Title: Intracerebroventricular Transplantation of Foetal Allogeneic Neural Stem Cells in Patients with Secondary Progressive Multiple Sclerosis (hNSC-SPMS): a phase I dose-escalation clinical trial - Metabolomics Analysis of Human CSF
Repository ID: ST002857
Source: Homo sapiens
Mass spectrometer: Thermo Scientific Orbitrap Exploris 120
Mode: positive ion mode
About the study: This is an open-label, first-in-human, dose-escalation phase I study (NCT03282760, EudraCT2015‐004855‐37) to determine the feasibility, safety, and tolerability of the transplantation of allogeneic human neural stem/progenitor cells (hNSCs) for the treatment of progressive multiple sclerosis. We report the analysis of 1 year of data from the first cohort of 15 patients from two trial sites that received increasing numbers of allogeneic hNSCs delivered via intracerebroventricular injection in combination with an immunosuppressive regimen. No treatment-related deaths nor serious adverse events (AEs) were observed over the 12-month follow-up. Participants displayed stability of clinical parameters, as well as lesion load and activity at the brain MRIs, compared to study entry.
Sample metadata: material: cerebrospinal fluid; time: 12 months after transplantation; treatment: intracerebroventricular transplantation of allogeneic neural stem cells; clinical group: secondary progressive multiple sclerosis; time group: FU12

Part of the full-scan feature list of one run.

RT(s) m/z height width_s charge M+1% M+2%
264 392.091 5.3e4 4 - - -
265 181.996 5.6e4 10 - - -
265 90.507 5.0e5 8 - - -
265 365.194 4.7e4 10 - - -
265 116.962 5.0e4 10 - - -
266 94.546 5.3e4 6 - - -
266 101.012 5.2e4 12 - - -
267 168.055 4.7e4 4 - - -
267 115.964 2.1e5 1 - - -
268 98.016 1.2e5 5 - - -
268 115.017 5.3e4 5 - - -
268 343.248 4.7e4 28 - - -
269 119.029 1.5e5 4 - - -
269 297.037 5.2e4 3 - - -
269 197.154 5.0e4 4 - - -
269 171.102 5.7e4 15 - - -
269 110.542 5.4e4 14 - - -
269 486.113 4.6e4 3 - - -
270 160.097 4.8e4 9 - - -
270 365.194 4.6e4 13 - - -
271 98.016 1.0e5 4 - - -
271 85.029 5.0e4 5 - - -
271 90.507 3.8e5 3 - - -
271 211.169 5.2e4 11 - - -
271 539.147 4.7e4 29 - - -
272 78.500 5.2e4 4 - - -
272 90.507 3.8e5 1 - - -
272 120.526 4.7e4 8 - - -
273 171.101 5.3e4 2 - - -
274 119.029 1.2e5 5 - - -
274 115.017 4.7e4 8 - - -
274 90.507 3.7e5 1 - - -
274 112.520 7.2e4 3 - - -
274 215.128 5.5e4 21 - - -
275 375.095 4.8e4 14 - - -
275 243.159 4.6e4 21 - - -
275 112.520 4.7e4 4 - - -
276 101.060 6.5e4 3 - - -
277 98.016 8.8e4 5 - - -
277 170.488 4.6e4 4 - - -
